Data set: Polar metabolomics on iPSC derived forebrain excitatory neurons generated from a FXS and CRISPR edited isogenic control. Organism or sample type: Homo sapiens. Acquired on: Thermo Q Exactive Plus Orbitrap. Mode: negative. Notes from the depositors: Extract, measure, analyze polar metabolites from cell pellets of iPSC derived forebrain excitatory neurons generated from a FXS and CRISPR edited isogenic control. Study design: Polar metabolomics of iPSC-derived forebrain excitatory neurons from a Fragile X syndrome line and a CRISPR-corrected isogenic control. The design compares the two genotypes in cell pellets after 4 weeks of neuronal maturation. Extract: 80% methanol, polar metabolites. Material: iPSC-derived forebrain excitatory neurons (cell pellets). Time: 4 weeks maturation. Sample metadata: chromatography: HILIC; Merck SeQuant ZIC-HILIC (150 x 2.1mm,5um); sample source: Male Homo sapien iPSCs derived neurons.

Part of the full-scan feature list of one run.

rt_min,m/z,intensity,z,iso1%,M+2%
2.86,72.008,4.8e4,-,-,-
2.86,126.055,4.8e4,-,-,-
2.86,206.046,4.8e4,-,-,-
2.86,182.056,4.1e4,-,-,-
2.88,233.940,2.7e5,-,-,-
2.88,235.937,1.7e5,-,-,-
2.88,127.075,6.1e4,-,-,-
2.88,135.049,6.0e4,-,-,-
2.88,103.998,5.5e4,-,-,-
2.88,94.037,4.4e4,-,-,-
2.88,174.086,4.0e4,-,-,-
2.88,237.934,3.5e4,-,-,-
2.91,116.927,2.7e5,-,-,-
2.91,146.965,6.0e4,-,-,-
2.91,165.018,4.8e4,-,-,-
2.91,194.057,4.0e4,-,-,-
2.91,215.105,3.8e4,-,-,-
2.93,139.006,5.8e4,-,-,-
2.93,211.081,4.0e4,-,-,-
2.93,149.071,4.0e4,-,-,-
2.93,153.066,3.8e4,-,-,-
2.96,117.020,2.1e5,-,-,-
2.96,115.039,2.0e5,-,-,-
2.96,204.124,1.3e5,-,-,-
2.96,107.037,1.2e5,-,-,-
2.96,167.107,6.4e4,-,-,-
2.96,131.060,5.7e4,-,-,-
2.96,209.045,5.2e4,-,-,-
2.96,140.071,4.8e4,-,-,-
2.96,121.003,4.7e4,-,-,-
2.96,72.992,4.3e4,-,-,-
2.96,208.062,4.2e4,-,-,-
2.96,185.154,4.1e4,-,-,-
2.96,221.068,3.8e4,-,-,-
2.98,73.016,6.5e4,-,-,-
2.98,141.030,5.1e4,-,-,-
2.98,188.082,5.0e4,-,-,-
2.98,124.039,5.0e4,-,-,-
2.98,78.958,4.5e4,-,-,-
2.98,270.111,4.1e4,-,-,-
3.00,143.070,1.1e5,-,-,-
3.00,106.980,1.0e5,-,-,-
3.00,107.060,5.1e4,-,-,-
3.00,171.030,4.3e4,-,-,-
3.00,113.023,4.1e4,-,-,-
3.03,124.062,4.3e4,-,-,-
3.05,166.017,5.5e4,-,-,-
3.08,420.070,1.7e5,-,-,-
3.08,124.059,4.2e4,-,-,-
3.08,175.025,3.9e4,-,-,-
3.08,130.050,3.8e4,-,-,-
3.10,460.062,5.5e4,-,-,-
3.10,137.939,5.4e4,-,-,-
3.10,92.974,5.2e4,-,-,-
3.10,216.052,4.4e4,-,-,-
3.13,117.020,2.2e5,-,-,-
3.13,197.057,5.9e4,-,-,-
3.13,217.084,5.9e4,-,-,-
3.13,125.071,5.5e4,-,-,-
3.13,192.088,5.5e4,-,-,-
3.13,201.041,5.2e4,-,-,-
3.13,149.071,5.1e4,-,-,-
3.13,160.087,5.0e4,-,-,-
3.13,163.070,4.7e4,-,-,-
3.13,168.077,4.5e4,-,-,-
3.13,140.071,4.5e4,-,-,-
3.13,174.030,4.4e4,-,-,-
3.13,93.027,4.0e4,-,-,-
3.15,217.073,9.8e4,-,-,-
3.15,154.086,6.8e4,-,-,-
3.15,109.003,6.7e4,-,-,-
3.15,151.070,5.8e4,-,-,-
3.15,178.073,5.7e4,-,-,-
3.15,133.991,5.5e4,-,-,-
3.15,103.998,5.3e4,-,-,-
3.15,190.081,5.1e4,-,-,-
3.15,148.070,5.0e4,-,-,-
3.15,180.041,4.8e4,-,-,-
3.15,206.046,4.8e4,-,-,-
3.15,126.055,4.1e4,-,-,-
3.15,120.032,3.8e4,-,-,-
3.15,421.073,3.5e4,-,-,-
3.17,97.065,1.2e5,-,-,-
3.17,190.054,8.7e4,-,-,-
3.17,116.034,6.7e4,-,-,-
3.17,158.081,6.6e4,-,-,-
3.17,155.107,4.2e4,-,-,-
3.20,165.018,4.6e4,-,-,-
3.20,142.956,4.3e4,-,-,-
3.22,84.044,5.1e4,-,-,-
3.22,821.575,4.9e4,-,-,-
3.25,166.017,5.4e4,-,-,-
3.27,135.011,1.2e5,-,-,-
3.27,189.089,7.9e4,-,-,-
3.27,241.120,6.1e4,-,-,-
3.29,122.032,2.3e5,-,-,-
3.29,165.077,2.2e5,-,-,-
3.29,188.093,2.1e5,-,-,-
3.29,117.020,2.0e5,-,-,-
3.29,128.926,1.7e5,-,-,-
